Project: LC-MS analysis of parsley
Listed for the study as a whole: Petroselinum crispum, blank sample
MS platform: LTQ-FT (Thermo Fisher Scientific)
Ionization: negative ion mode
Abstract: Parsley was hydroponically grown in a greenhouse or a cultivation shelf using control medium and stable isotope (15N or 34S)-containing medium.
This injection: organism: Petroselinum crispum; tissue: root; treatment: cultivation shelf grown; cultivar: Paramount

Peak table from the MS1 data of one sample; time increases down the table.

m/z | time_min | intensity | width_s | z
688.203 | 78.04 | 2.6e4 | 20 | 1
417.239 | 78.04 | 1.8e4 | 25 | -
487.140 | 78.09 | 2.9e4 | 17 | 1
1251.427 | 78.13 | 4.2e4 | 15 | 1
754.250 | 78.13 | 2.5e4 | 20 | 1
983.435 | 78.17 | 2.2e4 | 17 | 1
496.182 | 78.21 | 5.7e4 | 22 | 1
433.187 | 78.21 | 2.5e4 | 19 | 1
181.072 | 78.21 | 1.4e4 | 92 | 1
562.229 | 78.21 | 1.4e4 | 22 | 1
469.163 | 78.25 | 4.4e4 | 22 | 1
479.192 | 78.25 | 2.0e4 | 22 | 1
357.218 | 78.25 | 1.6e4 | 19 | 1
562.315 | 78.29 | 2.5e4 | 27 | 1
420.214 | 78.29 | 2.1e4 | 27 | 1
1102.495 | 78.37 | 2.6e4 | 17 | 1
935.292 | 78.41 | 7.0e4 | 19 | 1
834.504 | 78.41 | 5.1e4 | 14 | 1
910.473 | 78.41 | 3.2e4 | 17 | 1
658.357 | 78.49 | 1.8e4 | 22 | 1
279.233 | 78.53 | 2.0e4 | 19 | 1
953.303 | 78.53 | 1.7e4 | 34 | 1
1249.411 | 78.65 | 2.6e4 | 17 | 1
387.192 | 78.69 | 1.3e4 | 17 | 1
803.423 | 78.81 | 6.8e4 | 15 | 1
311.223 | 78.81 | 3.7e4 | 19 | 1
181.071 | 78.81 | 1.4e4 | 103 | 1
1055.592 | 78.89 | 1.4e4 | 15 | 1
838.395 | 78.93 | 1.3e4 | 17 | 1
438.262 | 78.93 | 1.3e4 | 18 | -
653.375 | 79.01 | 2.0e4 | 20 | 1
1249.410 | 79.36 | 2.0e4 | 47 | 1
775.239 | 79.36 | 1.5e4 | 19 | 1
725.223 | 79.80 | 5.8e4 | 18 | 1
953.303 | 79.93 | 1.2e4 | 18 | 1
822.400 | 80.02 | 1.9e4 | 21 | 1
677.390 | 80.36 | 1.4e4 | 21 | 1
852.411 | 80.36 | 1.4e4 | 18 | 1
631.385 | 80.41 | 1.8e4 | 21 | 1
822.400 | 80.58 | 1.7e4 | 21 | 1
1249.410 | 80.76 | 2.2e4 | 35 | 1
852.411 | 81.55 | 2.0e4 | 18 | 1
559.312 | 81.68 | 1.8e4 | 21 | 1
390.174 | 82.04 | 3.1e4 | 24 | 1
453.271 | 82.42 | 1.3e4 | 32 | 1
380.977 | 82.79 | 5.8e4 | 39 | 1
444.973 | 82.84 | 4.4e4 | 41 | 1
417.240 | 82.84 | 4.4e4 | 20 | 1
882.514 | 82.84 | 3.4e4 | 20 | 1
647.368 | 82.88 | 4.6e4 | 32 | 1
581.321 | 82.88 | 2.1e4 | 32 | 1
623.192 | 82.88 | 1.3e4 | 20 | 1
504.310 | 82.92 | 6.6e4 | 32 | 1
593.273 | 83.00 | 1.3e4 | 34 | 1
884.530 | 83.04 | 2.9e4 | 16 | 1
822.400 | 83.07 | 5.3e4 | 19 | 1
554.302 | 83.07 | 1.4e4 | 37 | -
501.155 | 83.50 | 3.1e4 | 18 | 1
526.315 | 83.93 | 2.5e4 | 29 | 1
973.554 | 84.19 | 1.4e4 | 20 | 1
905.564 | 84.27 | 3.3e4 | 20 | 1
623.192 | 84.32 | 3.8e4 | 20 | 1
971.612 | 84.45 | 1.9e4 | 20 | 1
389.245 | 84.66 | 2.2e4 | 23 | 1
647.368 | 84.70 | 2.7e4 | 33 | 1
1083.664 | 84.74 | 5.7e4 | 25 | 1
504.310 | 84.74 | 3.6e4 | 30 | 1
581.321 | 84.79 | 1.3e4 | 33 | 1
1249.412 | 84.99 | 1.5e4 | 23 | 1
478.294 | 85.12 | 2.0e4 | 23 | 1
377.200 | 85.25 | 4.0e4 | 26 | 1
404.219 | 85.25 | 3.2e4 | 23 | 1
470.266 | 85.25 | 2.1e4 | 23 | 1
729.460 | 85.25 | 1.3e4 | 21 | 1
551.299 | 85.59 | 2.3e4 | 21 | 1
644.365 | 85.64 | 1.5e4 | 23 | 1
429.297 | 86.59 | 2.1e4 | 20 | 1
436.213 | 86.59 | 1.3e4 | 12 | -
421.263 | 86.63 | 1.5e4 | 36 | 1
181.071 | 86.71 | 1.4e4 | 24 | -
962.257 | 86.71 | 1.3e4 | 41 | -
649.141 | 86.71 | 1.2e4 | 32 | 1
391.288 | 86.76 | 1.2e4 | 34 | 1
453.271 | 86.80 | 2.4e4 | 32 | 1
804.506 | 86.80 | 1.5e4 | 24 | 1
358.203 | 86.84 | 1.2e4 | 22 | 1
561.328 | 86.88 | 6.5e4 | 19 | 1
372.218 | 86.99 | 2.8e4 | 19 | 1
578.261 | 87.03 | 4.6e4 | 22 | 1
822.443 | 87.07 | 1.8e4 | 17 | 1
485.195 | 87.15 | 5.8e4 | 23 | 1
609.213 | 87.15 | 1.3e4 | 18 | 1
512.214 | 87.24 | 2.2e4 | 23 | 1
746.391 | 87.50 | 1.7e4 | 18 | 1
175.024 | 87.59 | 2.8e4 | 13 | 1
546.235 | 87.67 | 5.4e4 | 30 | 1
593.224 | 87.67 | 3.6e4 | 17 | 1
175.025 | 87.71 | 3.4e4 | 20 | 1
399.181 | 87.71 | 3.1e4 | 20 | 1
175.025 | 87.71 | 2.8e4 | 17 | 1
339.160 | 87.75 | 1.9e4 | 27 | 1
888.302 | 87.75 | 1.6e4 | 20 | 1
517.244 | 88.44 | 1.4e4 | 21 | 1
342.207 | 89.10 | 2.5e4 | 21 | 1
480.187 | 89.64 | 2.0e4 | 21 | 1
453.168 | 89.68 | 4.7e4 | 24 | 1
417.192 | 89.68 | 1.5e4 | 21 | 1
788.401 | 89.77 | 4.1e4 | 19 | 1
370.202 | 89.81 | 4.2e4 | 21 | 1
537.328 | 89.81 | 1.3e4 | 21 | 1
504.310 | 89.95 | 1.5e4 | 29 | 1
806.405 | 90.25 | 1.3e4 | 24 | 1
822.400 | 90.97 | 2.0e4 | 21 | 1
517.244 | 91.40 | 2.5e4 | 23 | 1
471.239 | 91.44 | 1.8e4 | 18 | 1
494.969 | 91.49 | 7.1e4 | 52 | 1
430.973 | 91.53 | 6.9e4 | 50 | -
806.405 | 91.71 | 3.3e4 | 18 | 1
517.244 | 92.68 | 1.9e4 | 24 | 1
471.239 | 92.68 | 1.8e4 | 21 | 1
1035.664 | 93.53 | 1.6e4 | 56 | -
871.376 | 93.57 | 1.4e4 | 21 | 1
825.370 | 93.57 | 1.4e4 | 21 | 1
566.346 | 94.06 | 6.5e4 | 67 | 1
521.312 | 94.91 | 1.4e4 | 21 | 1
565.353 | 95.44 | 1.4e4 | 21 | 1
326.225 | 96.77 | 2.6e4 | 34 | 1
806.406 | 96.94 | 1.9e4 | 23 | 1
371.099 | 97.25 | 2.1e4 | 50 | 1
271.228 | 97.25 | 1.4e4 | 74 | 1
299.259 | 99.13 | 2.1e4 | 25 | -
407.265 | 99.17 | 2.4e4 | 31 | 1
453.271 | 99.21 | 6.2e4 | 33 | 1
471.275 | 99.21 | 6.0e4 | 25 | 1
595.289 | 99.25 | 1.3e4 | 169 | -
340.241 | 99.42 | 2.3e4 | 23 | 1
1088.797 | 99.64 | 4.7e4 | 11 | 1
804.506 | 99.64 | 3.5e4 | 13 | 1
854.489 | 99.64 | 1.6e4 | 16 | 1
1078.768 | 99.64 | 1.5e4 | 11 | 1
447.275 | 100.08 | 6.5e4 | 16 | 1
583.364 | 100.17 | 1.9e4 | 18 | 1
454.274 | 100.29 | 1.4e4 | 17 | -
271.228 | 100.62 | 4.5e4 | 15 | 1
679.501 | 100.62 | 1.7e4 | 17 | 1
397.255 | 100.66 | 1.8e4 | 200 | 1
454.274 | 100.70 | 1.5e4 | 31 | -
444.245 | 100.74 | 1.3e4 | 14 | -
653.427 | 100.82 | 1.3e4 | 16 | 1
549.344 | 100.98 | 1.9e4 | 12 | 1
444.245 | 100.98 | 1.3e4 | 19 | -
784.449 | 100.98 | 1.3e4 | 134 | -
565.354 | 101.02 | 5.1e4 | 17 | 1
555.325 | 101.02 | 2.4e4 | 15 | 1
454.274 | 101.06 | 1.8e4 | 17 | -
454.274 | 101.18 | 2.1e4 | 12 | -
523.247 | 101.22 | 2.6e4 | 15 | 1
471.275 | 101.22 | 1.3e4 | 15 | 1
405.087 | 101.31 | 1.9e4 | 25 | 1
454.274 | 101.56 | 1.9e4 | 28 | -
444.246 | 101.56 | 1.4e4 | 50 | 1
685.481 | 101.69 | 2.4e4 | 323 | -
806.406 | 101.77 | 4.4e4 | 20 | 1
1078.770 | 101.77 | 1.2e4 | 180 | -
454.274 | 101.90 | 2.0e4 | 23 | -
315.254 | 101.98 | 3.9e4 | 40 | 1
723.527 | 102.02 | 2.8e4 | 40 | 1
444.246 | 102.36 | 1.7e4 | 53 | -
523.247 | 102.40 | 1.5e4 | 20 | 1
1088.798 | 102.53 | 1.6e4 | 159 | 1
536.308 | 102.57 | 2.7e4 | 172 | -
804.506 | 102.57 | 2.5e4 | 164 | -
445.239 | 102.70 | 3.5e4 | 221 | -
707.532 | 102.74 | 3.6e4 | 38 | 1
299.259 | 102.78 | 4.1e4 | 40 | 1
454.274 | 103.08 | 2.1e4 | 20 | -
454.275 | 103.37 | 2.2e4 | 39 | 1
635.417 | 103.46 | 1.7e4 | 18 | 1
621.401 | 103.46 | 1.6e4 | 18 | 1
470.261 | 103.59 | 2.3e4 | 87 | 1
444.246 | 103.59 | 1.8e4 | 59 | -
573.324 | 103.72 | 2.2e4 | 279 | 1
517.261 | 103.89 | 1.3e4 | 264 | -
687.578 | 104.19 | 2.2e4 | 209 | 1
439.284 | 104.24 | 2.2e4 | 269 | 1
623.372 | 104.33 | 3.2e4 | 18 | 1
577.375 | 104.37 | 5.4e4 | 13 | 1
677.550 | 104.85 | 2.8e4 | 142 | 1
336.859 | 105.18 | 2.5e4 | 31 | -
